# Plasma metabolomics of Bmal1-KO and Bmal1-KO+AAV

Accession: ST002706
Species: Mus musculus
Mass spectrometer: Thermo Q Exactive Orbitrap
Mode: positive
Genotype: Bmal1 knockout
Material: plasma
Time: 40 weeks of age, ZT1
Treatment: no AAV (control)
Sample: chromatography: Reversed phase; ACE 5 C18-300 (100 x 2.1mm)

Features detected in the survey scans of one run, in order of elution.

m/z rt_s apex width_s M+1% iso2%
714.669 43 2.0e5 1 - -
560.717 43 1.8e5 1 - -
728.648 43 1.8e5 1 - -
155.079 43 1.7e5 3 - -
772.625 43 1.6e5 1 - -
642.687 43 1.5e5 2 - -
668.691 43 1.4e5 1 - -
786.604 43 1.4e5 1 - -
788.601 43 1.4e5 1 - -
464.775 43 1.2e5 1 - -
518.740 43 7.6e5 2 - -
476.756 43 6.8e5 2 - -
576.698 43 6.0e5 2 - -
474.758 43 5.3e5 2 - -
520.737 43 4.9e5 2 - -
516.742 43 4.9e5 2 - -
578.695 43 4.5e5 2 - -
478.753 43 3.5e5 2 - -
660.660 43 2.7e5 2 - -
432.773 43 2.6e5 2 - -
604.699 43 2.4e5 2 - -
646.682 43 2.4e5 2 - -
662.658 43 2.3e5 2 - -
600.703 43 2.3e5 2 - -
704.640 43 2.0e5 1 - -
396.786 43 1.9e5 2 - -
778.571 43 1.9e5 1 - -
618.675 43 1.9e5 1 - -
580.692 43 1.8e5 1 - -
522.733 43 1.8e5 2 - -
760.601 43 1.7e5 1 - -
193.034 43 1.7e5 1 - -
730.642 43 1.6e5 1 - -
762.598 43 1.5e5 1 - -
736.587 43 1.3e5 1 - -
820.552 43 1.2e5 1 - -
776.574 43 1.1e5 1 - -
686.664 43 1.1e5 1 - -
410.765 43 8.9e5 2 - -
336.833 43 5.8e5 2 - -
566.669 43 4.1e5 2 - -
574.701 43 2.9e5 2 - -
434.771 43 2.8e5 2 - -
570.662 43 2.4e5 2 - -
710.585 43 2.3e5 1 - -
454.747 43 2.3e5 2 - -
328.800 43 2.1e5 2 - -
718.619 43 1.8e5 2 - -
694.611 43 1.7e5 2 - -
720.615 43 1.6e5 1 - -
538.707 43 1.3e5 1 - -
638.651 43 1.2e5 1 - -
836.531 43 1.2e5 1 - -
620.673 43 1.2e5 1 - -
326.804 43 9.5e5 2 - -
384.762 43 9.2e5 2 - -
448.755 43 8.0e5 2 - -
452.750 43 7.4e5 2 - -
468.724 43 5.8e5 2 - -
124.922 43 4.7e5 4 - -
506.714 43 3.9e5 2 - -
536.711 43 3.7e5 2 - -
634.655 43 2.9e5 2 - -
650.630 43 2.8e5 2 - -
636.653 43 2.6e5 2 - -
590.675 43 2.1e5 2 - -
692.614 43 1.6e5 1 - -
548.691 43 1.4e5 1 - -
752.567 43 1.4e5 1 - -
810.523 43 1.3e5 1 - -
271.951 43 1.1e5 1 - -
696.607 43 1.1e5 1 - -
466.727 44 9.4e5 2 - -
440.724 44 9.1e5 2 - -
284.819 44 8.0e5 2 - -
342.778 44 7.6e5 2 - -
508.711 44 7.1e5 2 - -
442.721 44 6.9e5 2 - -
510.708 44 5.4e5 2 - -
164.909 44 5.4e5 2 - -
464.729 44 5.3e5 2 - -
424.742 44 5.2e5 2 - -
534.714 44 5.1e5 2 - -
526.682 44 4.9e5 2 - -
582.643 44 4.6e5 2 - -
592.672 44 4.2e5 2 - -
594.670 44 3.6e5 2 - -
386.759 44 3.4e5 2 - -
532.716 44 3.3e5 2 - -
460.692 44 3.1e5 2 - -
652.628 44 2.7e5 2 - -
586.637 44 2.5e5 2 - -
306.828 44 2.4e5 2 - -
540.659 44 2.4e5 2 - -
608.645 44 2.3e5 1 - -
512.704 44 2.3e5 2 - -
564.671 44 2.2e5 2 - -
412.762 44 2.2e5 2 - -
502.676 44 2.1e5 2 - -
480.703 44 2.0e5 2 - -
308.825 44 2.0e5 2 - -
616.594 44 2.0e5 2 - -
550.688 44 2.0e5 2 - -
708.587 44 1.9e5 1 - -
768.542 44 1.7e5 1 - -
512.660 44 1.7e5 2 - -
490.732 44 1.7e5 2 - -
610.644 44 1.6e5 1 - -
596.666 44 1.6e5 1 - -
552.685 44 1.5e5 1 - -
654.625 44 1.5e5 1 - -
684.580 44 1.5e5 1 - -
84.912 44 1.4e5 2 - -
726.559 44 1.3e5 1 - -
826.501 44 1.2e5 1 - -
766.546 44 1.1e5 1 - -
255.977 44 1.1e5 2 - -
750.572 44 1.1e5 1 - -
648.632 44 1.1e5 1 - -
544.654 44 1.1e5 1 - -
396.742 44 7.9e5 2 - -
524.685 44 5.7e5 2 - -
356.755 44 4.8e5 2 - -
100.917 44 4.7e5 2 - -
284.001 44 4.4e5 1 - -
568.666 44 4.1e5 2 - -
351.988 44 3.9e5 1 - -
584.641 44 3.9e5 2 - -
422.745 44 3.7e5 2 - -
364.786 44 3.6e5 2 - -
366.784 44 3.6e5 2 - -
416.710 44 3.6e5 2 - -
336.014 44 3.6e5 1 - -
242.835 44 3.4e5 2 - -
482.701 44 3.3e5 2 - -
268.027 44 3.2e5 1 - -
444.718 44 3.1e5 2 - -
522.688 44 3.0e5 2 - -
354.757 44 2.9e5 2 - -
426.739 44 2.8e5 2 - -
135.977 44 2.8e5 2 - -
300.794 44 2.6e5 1 - -
233.986 44 2.5e5 1 - -
642.598 44 2.5e5 1 - -
542.656 44 2.3e5 2 - -
626.624 44 2.3e5 2 - -
470.721 44 2.2e5 2 - -
600.615 44 2.1e5 1 - -
640.601 44 2.1e5 2 - -
299.975 44 2.1e5 1 - -
492.729 44 2.1e5 2 - -
624.626 44 2.0e5 2 - -
528.679 44 1.9e5 2 - -
580.645 44 1.8e5 1 - -
151.951 44 1.7e5 1 - -
644.596 44 1.6e5 2 - -
418.707 44 1.6e5 1 - -
658.573 44 1.5e5 1 - -
668.602 44 1.5e5 1 - -
628.621 44 1.5e5 1 - -
286.817 44 1.4e5 2 - -
244.786 44 1.4e5 1 - -
592.583 44 1.3e5 1 - -
602.613 44 1.2e5 1 - -
828.499 44 1.2e5 1 - -
554.641 44 1.2e5 1 - -
816.471 44 1.2e5 1 - -
742.537 44 1.0e5 1 - -
201.933 44 8.8e5 1 - -
456.698 44 8.3e5 2 - -
120.003 44 7.3e5 2 - -
298.796 44 5.6e5 2 - -
296.799 44 5.3e5 2 - -
438.726 44 4.4e5 2 - -
498.682 44 4.3e5 2 - -
251.030 44 3.4e5 1 - -
472.672 44 3.3e5 1 - -
402.733 44 3.2e5 2 - -
287.069 44 3.1e5 1 - -
237.054 44 2.6e5 1 - -
179.090 44 2.5e5 1 - -
518.651 44 2.4e5 2 - -
358.752 44 2.3e5 2 - -
192.998 44 2.3e5 2 - -
166.906 44 2.2e5 2 - -
484.698 44 2.2e5 2 - -
598.618 44 2.1e5 1 - -
344.775 44 2.1e5 2 - -
700.556 44 1.9e5 1 - -
203.931 44 1.4e5 1 - -
246.783 44 1.4e5 1 - -
682.584 44 1.4e5 1 - -
538.661 44 1.2e5 1 - -
698.557 44 1.2e5 1 - -
174.135 44 1.2e5 1 - -
458.695 44 7.2e5 2 - -
414.713 44 5.8e5 2 - -
228.812 44 4.6e5 3 - -
514.656 44 4.5e5 2 - -
516.653 44 4.3e5 2 - -
454.701 44 4.2e5 2 - -
500.679 44 4.0e5 2 - -
474.669 44 3.1e5 1 - -
574.612 44 3.1e5 1 - -
572.614 44 2.9e5 2 - -
556.640 44 2.8e5 2 - -
558.637 44 2.7e5 2 - -
576.608 44 2.4e5 2 - -
496.685 44 2.2e5 2 - -
532.628 44 2.2e5 1 - -
530.629 44 2.0e5 1 - -
590.587 44 1.9e5 1 - -
560.634 44 1.8e5 2 - -
237.972 44 1.8e5 1 - -
470.675 44 1.7e5 1 - -
588.587 44 1.7e5 1 - -
614.596 44 1.6e5 1 - -
618.592 44 1.4e5 1 - -
215.079 44 1.3e5 1 - -
476.666 44 1.3e5 2 - -
758.515 44 1.3e5 1 - -
760.511 44 1.2e5 1 - -
170.854 44 9.3e5 2 - -
165.987 44 2.4e5 2 - -
632.570 44 2.3e5 2 - -
232.806 44 2.0e5 2 - -
634.568 44 2.0e5 1 - -
304.742 44 1.9e5 1 - -
690.526 44 1.5e5 1 - -
630.572 44 1.5e5 1 - -
306.739 44 1.4e5 1 - -
506.625 45 8.4e5 1 - -
286.770 45 8.3e5 2 - -
142.900 45 7.8e5 3 - -
172.851 45 7.5e5 2 - -
290.765 45 6.9e5 2 - -
444.672 45 5.5e5 1 - -
150.013 45 5.0e5 2 - -
230.809 45 4.7e5 3 - -
128.031 45 4.7e5 1 - -
276.788 45 4.5e5 2 - -
462.643 45 4.4e5 1 - -
622.542 45 4.4e5 1 - -
522.599 45 4.4e5 1 - -
562.585 45 4.0e5 1 - -
402.687 45 3.9e5 1 - -
546.611 45 3.4e5 1 - -
606.567 45 3.3e5 1 - -
466.638 45 3.0e5 1 - -
582.554 45 2.8e5 1 - -
608.564 45 2.7e5 1 - -
604.569 45 2.6e5 1 - -
348.723 45 2.6e5 2 - -
257.998 45 2.4e5 1 - -
640.512 45 2.3e5 1 - -
436.686 45 2.2e5 1 - -
292.762 45 1.9e5 2 - -
174.848 45 1.9e5 2 - -
478.617 45 1.7e5 1 - -
494.644 45 1.7e5 1 - -
422.654 45 1.5e5 1 - -
480.614 45 1.4e5 1 - -
328.755 45 9.6e5 2 - -
109.076 45 9.2e5 1 - -
370.739 45 9.0e5 1 - -
386.713 45 8.2e5 1 - -
404.684 45 8.0e5 1 - -
490.650 45 7.9e5 1 - -
434.689 45 7.3e5 1 - -
450.663 45 6.9e5 1 - -
488.653 45 6.9e5 1 - -
157.073 45 6.8e5 1 - -
504.627 45 6.8e5 1 - -
116.070 45 6.7e5 1 - -
406.682 45 6.6e5 1 - -
392.705 45 6.4e5 1 - -
508.622 45 6.1e5 1 - -
564.584 45 5.7e5 1 - -
492.648 45 5.7e5 1 - -
376.731 45 5.7e5 1 - -
428.698 45 5.7e5 1 - -
106.050 45 5.6e5 2 - -
464.640 45 5.5e5 1 - -
133.060 45 5.2e5 2 - -
548.609 45 5.0e5 1 - -
566.580 45 4.8e5 1 - -
334.746 45 4.5e5 1 - -
550.605 45 4.1e5 1 - -
346.726 45 4.1e5 1 - -
76.040 45 3.9e5 2 - -
624.537 45 3.7e5 1 - -
798.413 45 3.4e5 1 - -
112.087 45 3.3e5 1 - -
520.601 45 3.3e5 1 - -
620.544 45 3.2e5 1 - -
796.416 45 3.2e5 1 - -
580.557 45 3.1e5 1 - -
452.660 45 3.1e5 1 - -
408.679 45 3.0e5 1 - -
524.597 45 3.0e5 1 - -
578.559 45 2.9e5 1 - -
502.630 45 2.9e5 1 - -
344.728 45 2.8e5 2 - -
486.655 45 2.8e5 1 - -
800.410 45 2.7e5 1 - -
510.618 45 2.6e5 1 - -
568.577 45 2.5e5 1 - -
171.016 45 2.2e5 1 - -
460.646 45 2.2e5 1 - -
535.707 45 2.0e5 1 - -
378.728 45 1.8e5 1 - -
145.984 45 1.8e5 2 - -
475.751 45 1.7e5 1 - -
459.777 45 1.7e5 1 - -
394.702 45 1.6e5 1 - -
187.937 45 1.5e5 1 - -
802.404 45 1.5e5 1 - -
521.729 45 1.4e5 1 - -
158.092 45 1.3e5 1 - -
134.018 45 8.5e5 1 - -
155.042 45 7.9e5 2 - -
224.112 45 7.4e5 1 - -
163.978 45 5.8e5 2 - -
345.857 45 5.7e5 2 - -
301.876 45 5.2e5 2 - -
176.115 45 3.7e5 1 - -
403.816 45 3.6e5 2 - -
158.874 45 3.0e5 3 - -
552.800 45 2.7e5 1 - -
401.819 45 2.7e5 2 - -
461.775 45 2.6e5 1 - -
419.790 45 2.6e5 2 - -
177.024 45 2.5e5 2 - -
477.748 45 2.4e5 1 - -
245.914 45 2.3e5 1 - -
405.813 45 2.1e5 1 - -
363.829 45 2.0e5 1 - -
179.055 45 1.9e5 1 - -
421.787 45 1.8e5 1 - -
149.992 45 1.8e5 1 - -
328.998 45 1.6e5 1 - -
610.758 45 1.6e5 1 - -
165.012 45 1.6e5 2 - -
537.703 45 1.4e5 1 - -
289.897 45 1.3e5 1 - -
492.843 45 6.8e5 1 - -
380.921 45 6.7e5 1 - -
496.838 45 6.2e5 1 - -
243.918 45 5.3e5 1 - -
229.940 45 5.2e5 2 - -
510.815 45 5.0e5 1 - -
278.981 45 4.9e5 2 - -
394.898 45 4.9e5 1 - -
392.900 45 4.7e5 1 - -
359.834 45 4.1e5 2 - -
361.831 45 3.6e5 2 - -
303.872 45 3.4e5 1 - -
512.811 45 3.2e5 1 - -
112.037 45 3.1e5 1 - -
519.733 45 3.0e5 1 - -
180.003 45 2.7e5 1 - -
508.818 45 2.7e5 1 - -
168.005 45 2.4e5 2 - -
436.882 45 2.4e5 1 - -
463.770 45 2.3e5 1 - -
396.895 45 2.2e5 1 - -
479.744 45 2.1e5 1 - -
417.793 45 1.9e5 2 - -
159.137 45 1.7e5 1 - -
91.054 45 1.6e5 1 - -
164.029 45 9.1e5 1 - -
287.898 45 7.9e5 2 - -
343.861 45 6.3e5 2 - -
322.962 45 5.9e5 1 - -
336.940 45 5.7e5 1 - -
371.101 45 4.6e5 3 - -
366.912 45 3.1e5 1 - -
347.854 45 2.8e5 1 - -
434.887 45 2.4e5 1 - -
380.889 45 2.2e5 1 - -
248.999 45 9.8e5 1 - -
441.073 45 8.3e5 3 - -
408.006 45 8.1e5 2 - -
306.956 45 7.3e5 1 - -
143.988 45 6.5e5 2 - -
499.031 45 5.8e5 1 - -
264.972 45 4.7e5 1 - -
338.036 45 4.2e5 1 - -
322.930 45 3.1e5 1 - -
316.981 45 3.1e5 1 - -
316.053 45 2.8e5 1 - -
155.106 45 2.4e5 2 - -
73.065 45 2.1e5 2 - -
374.940 45 2.0e5 1 - -
328.065 46 9.1e5 2 - -
410.003 46 3.5e5 1 - -
108.011 46 2.7e5 2 - -
157.122 46 2.2e5 1 - -
129.091 46 2.2e5 2 - -
131.048 46 1.1e5 1 - -
